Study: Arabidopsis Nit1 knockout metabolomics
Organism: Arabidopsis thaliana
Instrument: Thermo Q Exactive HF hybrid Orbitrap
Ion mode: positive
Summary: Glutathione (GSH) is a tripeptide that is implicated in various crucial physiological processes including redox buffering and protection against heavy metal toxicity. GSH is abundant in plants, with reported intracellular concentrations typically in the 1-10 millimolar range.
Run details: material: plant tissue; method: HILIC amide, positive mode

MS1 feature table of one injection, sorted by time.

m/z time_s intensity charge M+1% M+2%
88.0758 538 7.1e6 - - -
168.9898 538 1.2e6 - - -
170.0927 539 2.7e6 - - -
325.0436 539 2.3e6 1 14 -
439.2515 539 1.5e6 1 25 -
199.1317 540 4.3e6 2 19 -
231.0979 540 2.3e6 1 16 -
118.0653 540 1.9e6 - - -
100.0758 540 7.2e6 - - -
353.1559 540 1.6e6 1 26 -
170.0578 540 2.1e6 - - -
258.1452 541 6.7e6 1 16 -
205.0823 541 6.1e6 1 10 -
292.1223 541 1.1e6 - - -
746.2359 541 1.0e6 - - -
206.1522 541 6.3e6 2 22 -
61.0219 541 1.6e6 - - -
309.1463 541 1.5e6 - - -
245.0901 541 1.4e6 - - -
266.0749 541 1.4e6 - - -
232.1198 541 1.2e6 - - -
61.0229 541 1.1e6 - - -
188.1508 542 9.2e6 1 7 -
258.1104 542 2.0e6 - - -
187.0714 542 7.5e6 1 12 -
360.1505 542 3.7e6 1 17 -
146.0813 542 1.9e6 - - -
90.0551 543 2.7e6 - - -
247.1768 543 2.2e6 - - -
353.1244 543 1.7e6 - - -
206.0554 543 1.6e6 - - -
222.0294 543 1.4e6 - - -
492.1959 543 5.2e6 1 17 -
141.0005 543 2.0e6 - - -
158.0272 543 5.6e6 - - -
116.0343 544 6.0e6 - - -
184.1210 544 1.7e6 - - -
296.1611 544 2.3e6 - - -
304.1509 544 2.2e6 - - -
289.2239 544 1.4e6 - - -
365.1673 544 1.3e6 - - -
321.1296 545 7.8e6 1 16 -
185.1285 545 7.3e6 2 18 -
91.0583 545 3.1e6 - - -
233.6551 545 1.3e6 - - -
119.0532 545 2.4e6 - - -
136.0575 545 2.3e6 - - -
86.0965 545 1.9e6 - - -
183.3864 545 1.8e6 - - -
135.0420 545 1.4e6 - - -
476.1616 545 1.1e6 - - -
74.0238 545 8.8e6 - - -
369.2501 545 7.6e6 1 17 -
174.1603 545 5.0e6 - - -
273.1084 545 4.2e6 - - -
77.2806 545 3.3e6 - - -
98.9842 545 2.7e6 - - -
77.2820 545 2.0e6 - - -
181.0595 545 1.9e6 - - -
187.1633 545 1.7e6 - - -
305.1459 545 1.7e6 - - -
185.0709 546 4.1e6 - - -
125.0000 546 3.7e6 - - -
321.1772 546 3.6e6 - - -
163.0714 546 2.0e6 - - -
313.1699 546 1.9e6 - - -
183.3899 546 1.7e6 - - -
184.7610 546 1.6e6 - - -
188.1393 546 1.5e6 - - -
262.0510 546 1.4e6 - - -
104.1072 546 1.2e6 - - -
91.7830 546 1.1e6 - - -
343.2345 546 2.0e6 - - -
187.1605 546 1.4e6 - - -
181.0622 546 1.2e6 - - -
172.1210 547 2.7e6 - - -
238.0383 547 7.7e6 - - -
176.1414 547 3.9e6 - - -
130.1228 547 2.3e6 - - -
246.1816 547 1.9e6 - - -
188.1507 547 1.8e6 - - -
184.0941 547 1.1e6 - - -
190.1320 548 2.9e6 - - -
258.1563 548 2.2e6 - - -
141.0006 548 1.9e6 - - -
84.0809 548 3.6e6 - - -
300.1195 549 7.5e6 1 15 -
321.1296 549 6.7e6 1 13 -
273.1085 549 5.9e6 - - -
77.2806 549 4.3e6 - - -
252.1080 549 4.2e6 - - -
142.0266 549 3.4e6 - - -
205.0824 549 3.4e6 - - -
360.1506 549 3.3e6 - - -
77.2820 549 2.6e6 - - -
342.1399 549 2.0e6 - - -
219.0978 549 2.0e6 - - -
410.1663 549 1.3e6 - - -
323.1091 549 1.1e6 - - -
100.0758 549 6.7e6 - - -
372.2261 549 1.8e6 - - -
344.1346 549 1.4e6 - - -
270.1007 549 1.1e6 - - -
190.1575 550 7.3e6 - - -
192.3777 550 1.4e6 - - -
186.0222 550 1.3e6 - - -
144.1384 550 1.2e6 - - -
98.9843 550 2.7e6 - - -
118.0864 550 2.6e6 - - -
276.1193 551 5.2e6 - - -
124.0960 551 1.7e6 - - -
259.0929 551 6.5e6 1 13 -
250.0924 551 6.1e6 - - -
220.0819 551 5.7e6 1 11 -
238.0923 551 4.6e6 1 13 -
177.0872 551 3.6e6 - - -
244.1660 551 1.9e6 - - -
263.0878 551 1.8e6 - - -
231.0980 551 1.1e6 - - -
266.0875 551 1.1e6 - - -
128.0707 552 5.7e6 1 8 -
395.1301 552 3.9e6 1 20 -
132.0479 552 1.7e6 - - -
417.1610 552 1.9e6 - - -
434.1873 553 6.4e6 1 16 -
255.1078 553 1.3e6 - - -
292.1030 553 8.4e6 - - -
256.0853 553 4.5e6 1 11 -
293.0983 553 3.1e6 - - -
312.1184 553 1.7e6 1 11 -
505.2611 553 1.3e6 - - -
184.0861 553 1.3e6 - - -
305.1460 553 1.2e6 - - -
260.1720 554 2.5e6 1 14 -
134.0449 554 9.0e6 - - -
130.0501 554 7.7e6 - - -
288.1194 554 2.1e6 1 7 -
256.1295 554 1.3e6 - - -
492.1930 554 1.2e6 1 30 -
147.0766 554 9.1e6 1 7 -
344.1950 554 1.9e6 1 7 -
263.1717 555 8.6e6 1 12 -
275.1353 555 6.2e6 1 10 -
184.0660 555 2.6e6 - - -
247.1403 555 1.3e6 - - -
293.1066 555 1.1e6 - - -
88.0758 556 6.1e6 - - -
338.1561 556 4.2e6 1 16 -
118.0864 556 2.9e6 - - -
292.1693 556 2.4e6 - - -
61.0399 556 2.0e6 - - -
103.0583 557 3.1e6 - - -
365.2035 557 1.0e6 - - -
157.0745 557 2.9e6 1 7 -
194.1543 557 1.3e6 - - -
199.1888 557 1.2e6 - - -
100.0758 557 7.1e6 1 8 -
165.0737 558 4.7e6 - - -
347.1405 558 4.4e6 1 14 -
74.0601 558 3.3e6 - - -
74.0238 558 2.5e6 - - -
295.0598 558 2.4e6 - - -
165.0713 558 1.8e6 - - -
111.0554 559 1.5e6 - - -
327.1408 559 1.1e6 - - -
205.0822 560 5.2e6 1 9 -
277.1033 560 2.0e6 - - -
204.0869 560 1.2e6 - - -
248.1971 560 1.9e6 - - -
170.0926 561 7.2e6 1 10 -
309.1295 561 1.4e6 - - -
100.0758 561 7.2e6 - - -
277.1509 561 4.9e6 - - -
307.1979 562 7.0e6 1 13 -
343.1238 562 3.5e6 - - -
191.1392 562 3.3e6 - - -
293.1821 562 1.7e6 - - -
277.1872 562 1.5e6 - - -
262.2128 562 1.5e6 - - -
301.2235 562 1.0e6 - - -
116.0707 562 6.7e6 - - -
132.1326 562 1.3e6 - - -
233.1611 562 1.1e6 - - -
697.4547 563 3.5e6 - - -
351.2359 563 3.0e6 - - -
60.0560 563 1.6e6 - - -
70.0646 563 1.1e6 - - -
73.0638 563 1.0e6 - - -
70.0655 563 5.5e6 - - -
172.3211 563 4.2e6 - - -
177.9854 563 4.2e6 - - -
197.1014 563 1.4e6 - - -
157.1084 564 2.5e6 - - -
114.1028 564 2.4e6 - - -
87.3075 564 1.3e6 - - -
698.4570 564 1.1e6 - - -
205.1302 564 1.1e6 - - -
174.4848 564 5.0e6 - - -
175.7569 564 5.0e6 - - -
177.9823 564 2.9e6 - - -
172.3244 564 2.9e6 - - -
87.3058 564 2.0e6 - - -
175.1000 565 2.4e6 - - -
174.4811 565 2.0e6 - - -
112.0871 565 1.9e6 - - -
85.0762 565 1.1e6 - - -
178.0354 565 1.1e6 - - -
113.0711 566 1.3e6 - - -
191.0663 566 1.5e6 - - -
218.1504 566 1.5e6 - - -
109.0286 567 4.6e6 - - -
243.0269 568 2.8e6 - - -
85.0285 568 1.6e6 - - -
127.0391 568 1.5e6 - - -
175.1634 568 1.2e6 - - -
350.2286 568 9.2e6 - - -
325.1136 568 2.3e6 - - -
97.0286 568 1.7e6 - - -
343.1237 568 1.4e6 - - -
221.1499 569 9.0e6 1 11 -
88.0758 569 5.9e6 - - -
244.0932 569 2.0e6 - - -
307.1615 569 1.8e6 - - -
246.1816 569 1.5e6 - - -
145.0497 569 1.4e6 - - -
275.0531 569 1.4e6 - - -
178.0357 569 1.1e6 - - -
84.0445 569 2.5e6 - - -
651.2826 569 1.1e6 - - -
276.1194 569 3.6e6 - - -
129.1024 569 3.3e6 - - -
355.1552 570 5.3e6 1 17 -
304.2234 570 5.1e6 1 15 -
148.1102 570 1.7e6 - - -
284.0803 570 1.7e6 - - -
203.1506 570 1.6e6 - - -
297.0066 570 1.6e6 - - -
351.1878 570 1.4e6 - - -
100.0758 571 6.6e6 - - -
88.0758 571 5.8e6 - - -
411.2719 572 9.1e6 1 19 -
318.2027 572 2.1e6 - - -
293.2339 572 1.6e6 1 9 -
117.0741 572 8.8e6 1 3 -
203.1028 572 3.9e6 - - -
118.0864 572 2.8e6 - - -
273.1196 572 2.2e6 - - -
134.0944 573 1.9e6 - - -
409.2298 573 1.3e6 - - -
97.0762 573 1.1e6 - - -
70.0653 573 6.3e6 1 8 -
84.0445 573 2.5e6 - - -
260.0536 573 1.4e6 - - -
141.0005 574 2.0e6 - - -
146.1653 575 6.0e6 1 8 -
88.0758 575 6.4e6 - - -
264.1923 575 2.0e6 - - -
74.0965 575 2.1e6 - - -
293.1977 575 1.8e6 - - -
261.0374 575 1.7e6 1 5 -
204.1346 576 5.2e6 1 11 -
262.1037 577 2.4e6 1 5 -
424.1023 577 1.4e6 - - -
476.2487 577 1.3e6 1 23 -
437.2248 577 1.1e6 1 12 -
73.2938 577 3.2e6 - - -
73.2952 577 2.0e6 - - -
264.1082 577 1.7e6 - - -
138.0894 577 1.6e6 - - -
246.0975 577 1.1e6 - - -
88.0758 578 6.6e6 1 6 -
147.0669 578 2.2e6 - - -
119.0817 579 2.9e6 1 7 -
102.0552 579 6.5e6 - - -
343.1240 579 2.1e6 1 13 -
286.1402 580 1.7e6 - - -
471.1826 580 2.9e6 - - -
118.0864 581 3.0e6 - - -
264.1922 581 1.3e6 1 7 -
302.1174 581 1.1e6 - - -
664.1173 581 7.9e6 1 25 6
123.0554 581 3.6e6 1 8 -
332.5622 581 2.4e6 2 28 -
421.1215 581 1.4e6 1 18 -
248.0881 581 1.2e6 - - -
116.0708 582 5.7e6 - - -
261.0374 583 6.4e6 1 7 -
309.1297 583 6.1e6 - - -
207.0055 583 2.8e6 1 9 -
84.0445 583 2.7e6 - - -
521.0673 583 2.3e6 1 16 -
455.1512 583 1.9e6 1 17 -
225.0161 583 7.5e6 1 7 2
127.0391 583 5.9e6 1 7 -
243.0268 583 5.8e6 1 7 -
278.0639 584 6.5e6 1 8 -
98.9843 584 3.7e6 - - -
277.1398 584 8.7e6 1 12 -
130.0500 584 7.0e6 - - -
88.0758 584 6.6e6 - - -
502.1165 584 5.5e6 1 24 7
84.0445 584 2.4e6 - - -
74.0965 584 2.2e6 1 4 -
248.1243 584 1.6e6 - - -
332.1455 584 1.2e6 - - -
84.2911 584 1.2e6 - - -
374.1298 585 4.3e6 1 11 -
293.1170 585 4.3e6 1 10 -
231.0981 585 1.5e6 - - -
265.1398 586 2.1e6 1 13 -
285.1197 586 1.9e6 - - -
130.0501 586 8.8e6 - - -
118.0864 587 3.5e6 - - -
177.0872 587 1.1e6 - - -
102.0552 588 4.5e6 - - -
304.1509 588 8.3e6 1 11 -
84.0446 588 2.9e6 - - -
301.2239 588 2.6e6 - - -
279.1556 588 1.8e6 - - -
314.1351 588 1.2e6 - - -
147.0766 589 8.4e6 - - -
88.0759 589 6.4e6 - - -
246.2180 589 2.8e6 1 13 -
309.1661 589 2.7e6 1 13 -
90.0551 589 1.5e6 - - -
662.2149 589 2.6e6 1 25 11
123.0554 589 1.8e6 - - -
428.1407 589 1.2e6 1 25 -
458.1511 589 1.1e6 1 16 -
207.0979 590 2.9e6 1 8 -
293.0984 590 1.8e6 1 14 -
235.0929 590 1.4e6 - - -
231.0982 590 1.2e6 - - -
339.1404 590 1.2e6 - - -
133.0279 590 3.7e6 - - -
262.1403 590 2.3e6 - - -
290.1464 591 2.4e6 - - -
168.0658 591 2.5e6 1 7 -
251.1605 592 4.4e6 1 10 -
144.0658 592 3.0e6 1 6 -
126.0551 592 1.1e6 1 5 -
187.0005 593 2.7e6 - - -
298.1878 593 2.1e6 1 15 -
123.0555 593 1.7e6 - - -
134.0450 593 1.3e6 - - -
98.0602 593 1.1e6 - - -
130.0501 593 8.8e6 - - -
148.0597 593 1.9e6 - - -
469.2147 594 2.1e6 1 17 -
133.0609 594 1.8e6 - - -
210.0612 594 1.5e6 1 12 -
240.0718 594 1.1e6 - - -
74.0966 594 1.9e6 - - -
349.1359 594 1.4e6 1 10 -
323.1090 595 3.5e6 1 13 -
389.0961 595 7.7e6 1 12 3
309.1660 595 2.5e6 1 18 -
486.1457 595 2.0e6 1 21 -
293.7001 596 1.2e6 2 37 -
295.1505 597 6.8e6 1 12 2
88.0759 597 6.3e6 - - -
74.0966 597 2.1e6 - - -
61.0400 597 1.9e6 - - -
378.2247 597 1.3e6 2 28 -
100.0758 598 7.4e6 - - -
118.0864 598 3.4e6 - - -
414.1248 598 1.5e6 1 16 -
428.0375 598 1.1e6 1 12 -
444.1355 598 2.0e6 1 19 -
471.1465 599 6.5e6 1 18 -
205.0823 599 3.1e6 - - -
295.1141 599 2.7e6 - - -
84.0446 599 2.6e6 - - -
196.0642 599 1.7e6 - - -
513.2049 599 1.6e6 1 22 -
177.0873 599 1.4e6 - - -
633.2360 599 1.2e6 1 28 -
375.0805 599 1.2e6 - - -
262.0511 599 1.1e6 - - -
286.1402 600 7.6e6 - - -
76.0365 600 4.6e6 - - -
76.0376 600 2.8e6 - - -
318.1301 600 1.5e6 - - -
116.0708 600 1.4e6 - - -
185.0922 600 1.3e6 - - -
76.0359 600 4.3e6 - - -
156.0770 600 2.8e6 1 8 -
424.0877 600 1.9e6 1 26 -
218.1867 600 1.2e6 - - -
326.1199 601 7.8e6 1 21 14
455.2355 601 3.1e6 1 22 -
129.0202 601 8.3e6 1 8 4
91.5425 601 2.6e6 - - -
83.5360 601 2.2e6 - - -
200.9733 601 1.5e6 - - -
68.9824 601 1.2e6 - - -
218.9840 601 1.2e6 - - -
286.9590 601 1.1e6 - - -
182.9627 601 1.1e6 - - -
223.9894 602 9.2e6 1 23 27
